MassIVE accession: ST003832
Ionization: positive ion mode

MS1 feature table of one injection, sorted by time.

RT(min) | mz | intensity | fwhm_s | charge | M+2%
5.12 | 591.216 | 3.5e5 | 48 | 1 | -
5.12 | 427.166 | 2.9e5 | 58 | 1 | -
5.12 | 577.200 | 2.4e5 | 53 | - | -
5.12 | 583.202 | 1.9e5 | 45 | - | -
5.12 | 530.199 | 1.6e5 | 33 | - | -
5.12 | 139.114 | 1.3e5 | 23 | - | -
5.12 | 747.317 | 1.1e5 | 12 | - | -
5.12 | 134.081 | 1.0e5 | 30 | - | -
5.12 | 601.212 | 1.0e5 | 27 | - | -
5.12 | 569.186 | 9.8e4 | 51 | - | -
5.12 | 473.264 | 9.0e4 | 192 | - | -
5.12 | 496.146 | 8.6e4 | 79 | - | -
5.12 | 638.206 | 7.8e4 | 35 | - | -
5.12 | 296.097 | 6.8e4 | 27 | - | -
5.12 | 468.151 | 6.0e4 | 26 | - | -
5.12 | 227.102 | 4.5e4 | 18 | - | -
5.12 | 459.193 | 4.2e4 | 9 | - | -
5.14 | 532.199 | 1.0e5 | 26 | - | -
5.14 | 624.190 | 1.0e5 | 54 | - | -
5.14 | 139.124 | 8.7e4 | 20 | - | -
5.14 | 553.121 | 5.2e4 | 12 | - | -
5.17 | 503.200 | 1.5e5 | 48 | - | -
5.17 | 603.213 | 1.4e5 | 29 | - | -
5.17 | 673.282 | 1.1e5 | 45 | - | -
5.17 | 615.227 | 6.7e4 | 23 | - | -
5.17 | 381.186 | 5.8e4 | 24 | - | -
5.19 | 496.183 | 3.0e5 | 48 | 1 | -
5.19 | 548.209 | 3.0e5 | 48 | - | -
5.19 | 740.320 | 1.7e5 | 48 | - | -
5.19 | 680.299 | 1.3e5 | 27 | - | -
5.19 | 754.335 | 1.0e5 | 20 | - | -
5.19 | 559.189 | 9.7e4 | 39 | - | -
5.19 | 590.219 | 9.6e4 | 27 | - | -
5.19 | 207.124 | 9.3e4 | 103 | - | -
5.19 | 310.112 | 7.4e4 | 58 | - | -
5.19 | 564.170 | 5.8e4 | 24 | - | -
5.19 | 734.306 | 5.1e4 | 18 | - | -
5.19 | 93.021 | 4.2e4 | 11 | - | -
5.22 | 609.225 | 3.1e5 | 48 | - | -
5.22 | 523.182 | 2.8e5 | 45 | - | -
5.22 | 512.178 | 8.3e4 | 35 | - | -
5.22 | 452.175 | 7.1e4 | 53 | - | -
5.22 | 330.079 | 6.1e4 | 12 | - | -
5.22 | 414.068 | 5.3e4 | 17 | - | -
5.22 | 112.087 | 4.8e4 | 24 | - | -
5.22 | 272.150 | 4.4e4 | 11 | - | -
5.24 | 495.186 | 8.0e4 | 47 | - | -
5.24 | 551.210 | 6.7e4 | 38 | - | -
5.24 | 502.203 | 5.8e4 | 24 | - | -
5.24 | 207.017 | 5.5e4 | 35 | - | -
5.24 | 103.955 | 5.4e4 | 11 | - | -
5.24 | 188.092 | 4.6e4 | 26 | - | -
5.24 | 306.081 | 3.7e4 | 17 | - | -
5.27 | 229.199 | 5.8e4 | 54 | - | -
5.27 | 231.143 | 3.8e4 | 18 | - | -
5.29 | 136.062 | 1.1e5 | 50 | - | -
5.29 | 421.153 | 1.1e5 | 63 | - | -
5.29 | 281.134 | 7.0e4 | 67 | - | -
5.29 | 386.073 | 5.1e4 | 27 | - | -
5.29 | 256.175 | 3.8e4 | 11 | - | -
5.32 | 230.113 | 1.2e5 | 29 | - | -
5.32 | 132.143 | 6.1e4 | 23 | - | -
5.32 | 451.136 | 5.4e4 | 27 | - | -
5.32 | 203.175 | 5.0e4 | 9 | - | -
5.32 | 240.142 | 4.9e4 | 21 | - | -
5.32 | 152.047 | 4.3e4 | 17 | - | -
5.32 | 423.141 | 4.1e4 | 6 | - | -
5.32 | 538.160 | 4.0e4 | 14 | - | -
5.32 | 261.108 | 3.9e4 | 14 | - | -
5.32 | 186.222 | 3.5e4 | 17 | - | -
5.34 | 556.203 | 3.0e5 | 42 | - | -
5.34 | 161.165 | 4.7e4 | 21 | - | -
5.37 | 541.216 | 6.0e4 | 20 | - | -
5.37 | 175.123 | 4.9e4 | 23 | - | -
5.37 | 233.113 | 4.8e4 | 21 | - | -
5.37 | 343.113 | 4.2e4 | 12 | - | -
5.37 | 449.109 | 3.5e4 | 20 | - | -
5.39 | 555.208 | 8.3e4 | 36 | - | -
5.42 | 563.221 | 1.6e5 | 41 | - | -
5.42 | 309.227 | 8.4e4 | 156 | - | -
5.42 | 217.118 | 4.2e4 | 27 | - | -
5.47 | 557.207 | 7.6e4 | 41 | - | -
5.47 | 326.125 | 6.0e4 | 24 | - | -
5.47 | 286.139 | 4.3e4 | 11 | - | -
5.49 | 210.079 | 4.4e4 | 20 | - | -
5.49 | 152.043 | 4.2e4 | 17 | - | -
5.49 | 295.211 | 4.1e4 | 36 | - | -
5.49 | 150.027 | 3.9e4 | 30 | - | -
5.49 | 193.090 | 3.5e4 | 8 | - | -
5.52 | 130.061 | 3.1e5 | 72 | - | -
5.52 | 277.199 | 4.8e4 | 12 | - | -
5.52 | 428.169 | 4.5e4 | 12 | - | -
5.52 | 266.087 | 4.3e4 | 17 | - | -
5.52 | 330.079 | 3.9e4 | 17 | - | -
5.54 | 248.169 | 9.2e4 | 241 | - | -
5.54 | 631.208 | 5.5e4 | 48 | - | -
5.54 | 130.086 | 5.3e4 | 33 | - | -
5.54 | 138.056 | 4.2e4 | 12 | - | -
5.54 | 538.162 | 4.0e4 | 11 | - | -
5.54 | 261.000 | 3.8e4 | 11 | - | -
5.54 | 128.143 | 3.8e4 | 26 | - | -
5.57 | 733.302 | 1.6e5 | 45 | - | -
5.57 | 99.055 | 6.6e4 | 129 | - | -
5.57 | 368.098 | 6.5e4 | 39 | - | -
5.57 | 198.076 | 6.5e4 | 45 | - | -
5.57 | 694.315 | 6.3e4 | 35 | - | -
5.57 | 164.067 | 5.5e4 | 41 | - | -
5.57 | 687.296 | 5.3e4 | 20 | - | -
5.57 | 595.211 | 4.7e4 | 22 | - | -
5.57 | 490.155 | 4.4e4 | 18 | - | -
5.57 | 562.224 | 4.3e4 | 24 | - | -
5.59 | 348.161 | 8.0e4 | 33 | - | -
5.59 | 741.324 | 4.7e4 | 13 | - | -
5.59 | 171.029 | 4.7e4 | 27 | - | -
5.59 | 288.253 | 4.6e4 | 24 | - | -
5.62 | 367.093 | 6.4e4 | 50 | - | -
5.62 | 482.167 | 5.0e4 | 12 | - | -
5.64 | 267.008 | 2.2e5 | 102 | - | -
5.64 | 132.106 | 1.5e5 | 33 | - | -
5.64 | 139.124 | 1.0e5 | 33 | - | -
5.64 | 208.064 | 9.9e4 | 87 | - | -
5.64 | 127.073 | 9.3e4 | 19 | - | -
5.64 | 377.250 | 8.7e4 | 54 | - | -
5.64 | 155.045 | 8.5e4 | 27 | - | -
5.64 | 87.093 | 4.9e4 | 28 | - | -
5.67 | 116.071 | 1.1e5 | 45 | - | -
5.67 | 259.092 | 9.4e4 | 40 | - | -
5.67 | 145.050 | 9.3e4 | 34 | - | -
5.67 | 395.173 | 6.5e4 | 9 | - | -
5.67 | 734.306 | 5.5e4 | 12 | - | -
5.67 | 739.324 | 5.2e4 | 33 | - | -
5.67 | 309.128 | 4.5e4 | 13 | - | -
5.67 | 145.986 | 4.5e4 | 37 | - | -
5.69 | 264.107 | 3.6e5 | 40 | - | -
5.69 | 190.082 | 3.3e5 | 31 | - | -
5.69 | 261.155 | 3.3e5 | 43 | - | -
5.69 | 213.123 | 1.5e5 | 150 | - | -
5.69 | 588.194 | 8.0e4 | 43 | - | -
5.69 | 343.113 | 5.8e4 | 33 | - | -
5.69 | 326.107 | 5.4e4 | 49 | - | -
5.69 | 246.068 | 4.2e4 | 12 | - | -
5.69 | 167.034 | 3.8e4 | 15 | - | -
5.72 | 133.099 | 2.2e5 | 52 | - | -
5.72 | 268.172 | 1.9e5 | 43 | - | -
5.72 | 338.155 | 1.2e5 | 18 | - | -
5.72 | 354.139 | 1.0e5 | 58 | - | -
5.72 | 189.051 | 9.7e4 | 33 | - | -
5.72 | 475.151 | 9.1e4 | 22 | - | -
5.72 | 215.139 | 4.8e4 | 30 | - | -
5.72 | 364.087 | 4.3e4 | 26 | - | -
5.72 | 158.118 | 4.1e4 | 13 | - | -
5.72 | 149.060 | 4.0e4 | 24 | - | -
5.74 | 394.170 | 3.8e5 | 22 | - | -
5.74 | 339.139 | 2.3e5 | 37 | - | -
5.74 | 138.122 | 1.6e5 | 36 | - | -
5.74 | 370.233 | 1.5e5 | 57 | - | -
5.74 | 346.156 | 1.4e5 | 39 | - | -
5.74 | 478.155 | 7.9e4 | 43 | - | -
5.74 | 361.156 | 6.8e4 | 37 | - | -
5.74 | 356.154 | 6.1e4 | 19 | - | -
5.74 | 103.955 | 5.4e4 | 19 | - | -
5.74 | 540.173 | 5.2e4 | 15 | - | -
5.74 | 86.099 | 4.5e4 | 12 | - | -
5.74 | 610.176 | 4.5e4 | 24 | - | -
5.77 | 468.134 | 1.8e5 | 24 | - | -
5.77 | 173.128 | 1.8e5 | 57 | - | -
5.77 | 401.187 | 1.8e5 | 25 | - | -
5.77 | 180.146 | 1.7e5 | 57 | - | -
5.77 | 139.125 | 1.4e5 | 36 | - | -
5.77 | 312.170 | 7.8e4 | 30 | - | -
5.77 | 310.163 | 6.2e4 | 22 | - | -
5.77 | 246.144 | 5.6e4 | 13 | - | -
5.77 | 450.123 | 5.4e4 | 15 | - | -
5.77 | 554.151 | 5.3e4 | 21 | - | -
5.77 | 721.505 | 5.2e4 | 27 | - | -
5.77 | 157.170 | 5.1e4 | 27 | - | -
5.77 | 265.111 | 4.3e4 | 9 | - | -
5.79 | 132.098 | 2.4e5 | 16 | - | -
5.79 | 139.115 | 1.9e5 | 15 | - | -
5.79 | 132.107 | 1.7e5 | 58 | - | -
5.79 | 207.061 | 9.7e4 | 60 | - | -
5.79 | 280.102 | 6.8e4 | 45 | - | -
5.79 | 432.237 | 5.1e4 | 41 | - | -
5.79 | 232.101 | 4.7e4 | 16 | - | -
5.79 | 189.985 | 4.0e4 | 13 | - | -
5.79 | 176.092 | 3.9e4 | 15 | - | -
5.82 | 324.092 | 7.7e4 | 58 | - | -
5.82 | 236.064 | 6.7e4 | 25 | - | -
5.82 | 345.172 | 6.0e4 | 24 | - | -
5.82 | 145.061 | 5.9e4 | 24 | - | -
5.82 | 241.127 | 4.2e4 | 6 | - | -
5.82 | 514.312 | 4.0e4 | 16 | - | -
5.84 | 245.065 | 3.7e5 | 36 | - | -
5.84 | 510.162 | 1.0e5 | 27 | - | -
5.84 | 203.175 | 5.6e4 | 24 | - | -
5.84 | 137.112 | 5.1e4 | 10 | - | -
5.87 | 231.108 | 4.2e5 | 19 | - | -
5.87 | 231.097 | 4.1e5 | 33 | - | -
5.87 | 91.107 | 1.7e5 | 30 | - | -
5.87 | 163.079 | 1.5e5 | 33 | - | -
5.87 | 276.118 | 8.3e4 | 33 | - | -
5.87 | 206.048 | 4.4e4 | 18 | - | -
5.87 | 233.113 | 4.3e4 | 16 | - | -
5.89 | 195.038 | 2.5e5 | 39 | - | -
5.89 | 74.087 | 6.3e4 | 19 | - | -
5.92 | 250.092 | 2.7e5 | 91 | - | -
5.92 | 293.117 | 1.7e5 | 19 | - | -
5.92 | 320.108 | 7.3e4 | 31 | - | -
5.92 | 298.112 | 5.8e4 | 24 | - | -
5.92 | 123.040 | 5.3e4 | 52 | - | -
5.92 | 189.039 | 4.8e4 | 10 | - | -
5.92 | 537.166 | 4.6e4 | 27 | - | -
5.94 | 354.066 | 1.9e5 | 39 | - | -
5.94 | 219.097 | 1.6e5 | 64 | - | -
5.94 | 615.183 | 1.4e5 | 18 | - | -
5.94 | 86.060 | 1.1e5 | 99 | - | -
5.94 | 147.055 | 8.1e4 | 120 | - | -
5.94 | 337.039 | 8.0e4 | 36 | - | -
5.94 | 139.076 | 7.2e4 | 16 | - | -
5.94 | 231.124 | 7.0e4 | 108 | - | -
5.94 | 101.115 | 6.9e4 | 125 | - | -
5.94 | 591.176 | 5.6e4 | 33 | - | -
5.94 | 126.074 | 5.6e4 | 49 | - | -
5.94 | 440.139 | 5.3e4 | 22 | - | -
5.97 | 440.083 | 1.2e5 | 24 | - | -
5.97 | 182.190 | 1.2e5 | 25 | - | -
5.97 | 377.145 | 1.1e5 | 18 | - | -
5.97 | 352.104 | 8.1e4 | 42 | - | -
5.97 | 213.087 | 6.0e4 | 37 | - | -
5.97 | 445.039 | 5.0e4 | 30 | - | -
5.99 | 262.092 | 1.5e5 | 67 | - | -
5.99 | 513.145 | 1.3e5 | 43 | - | -
5.99 | 215.066 | 8.9e4 | 54 | - | -
5.99 | 144.081 | 8.3e4 | 22 | - | -
5.99 | 285.125 | 7.9e4 | 27 | - | -
5.99 | 415.028 | 7.6e4 | 31 | - | -
5.99 | 118.065 | 5.9e4 | 19 | - | -
5.99 | 221.092 | 5.9e4 | 66 | - | -
5.99 | 193.054 | 5.7e4 | 33 | - | -
5.99 | 310.124 | 5.0e4 | 34 | - | -
5.99 | 164.092 | 4.9e4 | 30 | - | -
5.99 | 189.113 | 4.3e4 | 25 | - | -
5.99 | 130.065 | 3.9e4 | 12 | - | -
6.02 | 137.045 | 3.3e5 | 27 | - | -
6.02 | 322.106 | 2.4e5 | 21 | - | -
6.02 | 382.133 | 2.1e5 | 39 | 1 | -
6.02 | 156.067 | 1.5e5 | 21 | - | -
6.02 | 235.100 | 1.0e5 | 31 | - | -
6.02 | 215.130 | 1.0e5 | 31 | - | -
6.02 | 359.021 | 9.9e4 | 43 | - | -
6.02 | 548.148 | 9.7e4 | 21 | - | -
6.02 | 159.092 | 9.5e4 | 21 | - | -
6.02 | 198.104 | 9.0e4 | 25 | - | -
6.02 | 156.123 | 8.2e4 | 22 | - | -
6.02 | 323.144 | 7.9e4 | 43 | - | -
6.02 | 150.064 | 7.4e4 | 16 | - | -
6.02 | 320.078 | 7.3e4 | 39 | - | -
6.02 | 274.103 | 7.3e4 | 33 | - | -
6.02 | 557.149 | 6.6e4 | 37 | - | -
6.02 | 608.169 | 5.4e4 | 15 | - | -
6.02 | 102.082 | 4.8e4 | 12 | - | -
6.02 | 103.955 | 4.7e4 | 7 | - | -
6.02 | 285.058 | 4.3e4 | 21 | - | -
6.02 | 175.090 | 4.2e4 | 27 | - | -
6.04 | 90.055 | 2.6e5 | 40 | - | -
6.04 | 157.071 | 2.2e5 | 27 | - | -
6.04 | 135.028 | 1.6e5 | 28 | - | -
6.04 | 157.078 | 9.7e4 | 24 | - | -
6.04 | 203.092 | 9.4e4 | 9 | - | -
6.04 | 326.119 | 7.6e4 | 30 | - | -
6.04 | 237.196 | 7.6e4 | 70 | - | -
6.04 | 156.080 | 7.6e4 | 40 | - | -
6.04 | 418.140 | 7.4e4 | 24 | - | -
6.04 | 132.081 | 7.0e4 | 16 | - | -
6.04 | 75.055 | 6.7e4 | 105 | - | -
6.04 | 512.105 | 6.5e4 | 18 | - | -
6.04 | 185.165 | 6.3e4 | 54 | - | -
6.04 | 142.086 | 5.3e4 | 70 | - | -
6.04 | 376.086 | 5.2e4 | 34 | - | -
6.04 | 474.090 | 4.7e4 | 28 | - | -
6.04 | 214.099 | 4.4e4 | 66 | - | -
6.04 | 240.142 | 3.6e4 | 13 | - | -
6.07 | 408.113 | 2.3e5 | 54 | - | -
6.07 | 210.061 | 2.0e5 | 28 | - | -
6.07 | 560.144 | 1.1e5 | 28 | - | -
6.07 | 444.119 | 6.7e4 | 30 | - | -
6.07 | 229.043 | 6.2e4 | 78 | - | -
6.07 | 415.210 | 5.3e4 | 24 | - | -
6.07 | 120.031 | 5.3e4 | 37 | - | -
6.07 | 157.064 | 5.2e4 | 19 | - | -
6.07 | 199.071 | 5.0e4 | 24 | - | -
6.07 | 354.102 | 5.0e4 | 49 | - | -
6.07 | 469.147 | 4.8e4 | 12 | - | -
6.09 | 131.082 | 3.5e5 | 52 | - | -
6.09 | 566.158 | 1.9e5 | 30 | - | -
6.09 | 511.144 | 1.3e5 | 36 | - | -
6.09 | 203.093 | 1.0e5 | 16 | - | -
6.09 | 102.028 | 6.4e4 | 33 | - | -
6.09 | 103.039 | 5.3e4 | 27 | - | -
6.09 | 203.027 | 5.1e4 | 10 | - | -
6.09 | 573.165 | 4.8e4 | 28 | - | -
6.12 | 529.154 | 2.5e5 | 33 | - | -
6.12 | 249.119 | 2.0e5 | 42 | - | -
6.12 | 456.098 | 2.0e5 | 36 | - | -
6.12 | 155.075 | 1.5e5 | 27 | - | -
6.12 | 312.092 | 1.1e5 | 25 | - | -
6.12 | 338.088 | 4.4e4 | 16 | - | -
6.12 | 626.178 | 4.0e4 | 7 | - | -
6.14 | 590.173 | 2.1e5 | 37 | - | -
6.14 | 204.100 | 1.5e5 | 16 | - | -
6.14 | 146.060 | 1.4e5 | 27 | - | -
6.14 | 371.315 | 8.8e4 | 103 | - | -
6.14 | 107.065 | 8.6e4 | 28 | - | -
6.14 | 95.060 | 7.9e4 | 133 | - | -
6.14 | 565.161 | 6.8e4 | 18 | - | -
6.14 | 144.085 | 6.7e4 | 37 | - | -
6.14 | 185.130 | 6.4e4 | 24 | - | -
6.14 | 102.082 | 6.3e4 | 22 | - | -
6.14 | 695.213 | 4.6e4 | 18 | - | -
6.14 | 343.063 | 3.7e4 | 48 | - | -
6.17 | 84.044 | 4.0e5 | 46 | - | -
6.17 | 204.087 | 3.5e5 | 75 | - | -
6.17 | 558.146 | 2.9e5 | 36 | 1 | -
6.17 | 72.044 | 2.8e5 | 40 | - | -
6.17 | 156.077 | 1.6e5 | 18 | - | -
6.17 | 709.230 | 1.3e5 | 27 | - | -
6.17 | 74.060 | 1.1e5 | 57 | - | -
6.17 | 102.058 | 1.1e5 | 25 | - | -
6.17 | 206.085 | 5.3e4 | 90 | - | -
6.17 | 589.176 | 5.2e4 | 16 | - | -
6.17 | 383.217 | 3.6e4 | 27 | - | -
6.19 | 438.087 | 6.4e4 | 24 | - | -
6.19 | 499.129 | 5.6e4 | 45 | - | -
6.19 | 321.140 | 5.5e4 | 18 | - | -
6.19 | 229.199 | 3.6e4 | 29 | - | -
6.19 | 203.116 | 3.6e4 | 10 | - | -
6.21 | 572.162 | 2.0e5 | 40 | - | -
6.21 | 166.071 | 1.4e5 | 86 | - | -
6.21 | 116.143 | 1.1e5 | 54 | - | -
6.21 | 120.061 | 1.0e5 | 16 | - | -
6.21 | 440.083 | 7.6e4 | 10 | - | -
6.21 | 114.055 | 6.1e4 | 43 | - | -
6.21 | 213.113 | 4.2e4 | 15 | - | -
6.21 | 448.053 | 3.4e4 | 16 | - | -
6.24 | 327.103 | 2.5e5 | 60 | - | -
6.24 | 142.098 | 1.4e5 | 27 | - | -
6.24 | 121.063 | 6.1e4 | 33 | - | -
6.24 | 126.066 | 5.6e4 | 57 | - | -
6.24 | 150.027 | 3.9e4 | 68 | - | -
6.24 | 206.048 | 3.8e4 | 47 | - | -
6.26 | 311.108 | 1.6e5 | 50 | - | -
6.26 | 540.137 | 1.3e5 | 33 | - | -
6.26 | 484.146 | 1.3e5 | 39 | - | -
6.26 | 331.153 | 1.2e5 | 33 | - | -
6.26 | 104.059 | 9.1e4 | 31 | - | -
6.26 | 612.155 | 8.0e4 | 34 | - | -
6.26 | 341.155 | 6.0e4 | 24 | - | -
6.26 | 363.109 | 5.1e4 | 28 | - | -
6.26 | 215.139 | 4.4e4 | 56 | - | -
6.29 | 461.358 | 1.1e5 | 155 | 1 | -
6.29 | 306.098 | 9.2e4 | 48 | - | -
6.29 | 649.209 | 7.9e4 | 27 | - | -
6.29 | 160.080 | 7.4e4 | 21 | - | -
6.29 | 598.139 | 7.0e4 | 56 | - | -
6.29 | 192.138 | 5.7e4 | 10 | - | -
6.29 | 284.294 | 4.8e4 | 17 | - | -
6.29 | 235.080 | 4.7e4 | 54 | - | -
6.31 | 293.097 | 2.9e5 | 27 | - | -
6.31 | 275.087 | 2.5e5 | 64 | - | -
6.31 | 428.084 | 2.2e5 | 10 | - | -
6.31 | 165.087 | 2.1e5 | 7 | - | -
6.31 | 294.081 | 2.0e5 | 30 | - | -
6.31 | 410.073 | 1.7e5 | 12 | - | -
6.31 | 249.108 | 1.5e5 | 6 | - | -
6.31 | 120.062 | 9.7e4 | 21 | - | -
6.31 | 203.066 | 8.8e4 | 24 | - | -
6.31 | 276.071 | 8.1e4 | 33 | - | -
6.31 | 175.071 | 6.0e4 | 10 | - | -
6.31 | 112.087 | 5.3e4 | 117 | - | -
6.31 | 143.045 | 5.2e4 | 47 | - | -
6.31 | 430.125 | 4.7e4 | 56 | - | -
6.31 | 203.175 | 4.6e4 | 36 | - | -
6.31 | 437.107 | 3.8e4 | 14 | - | -
6.31 | 150.128 | 3.8e4 | 27 | - | -
6.31 | 306.081 | 3.7e4 | 18 | - | -
6.34 | 412.108 | 2.4e5 | 55 | - | -
6.34 | 358.196 | 9.8e4 | 37 | - | -
6.34 | 139.080 | 5.8e4 | 43 | - | -
6.34 | 256.175 | 5.1e4 | 60 | - | -
6.34 | 422.109 | 4.3e4 | 41 | - | -
6.34 | 313.175 | 4.1e4 | 50 | - | -
6.34 | 139.050 | 3.9e4 | 39 | - | -
6.34 | 240.142 | 3.7e4 | 20 | - | -
6.34 | 796.619 | 3.6e4 | 11 | - | -
6.36 | 498.126 | 2.6e5 | 45 | - | -
6.36 | 138.091 | 5.7e4 | 69 | - | -
6.36 | 497.128 | 5.3e4 | 56 | - | -
6.36 | 438.123 | 5.3e4 | 36 | - | -
6.39 | 400.243 | 3.9e4 | 15 | - | -
6.41 | 319.065 | 3.8e4 | 15 | - | -
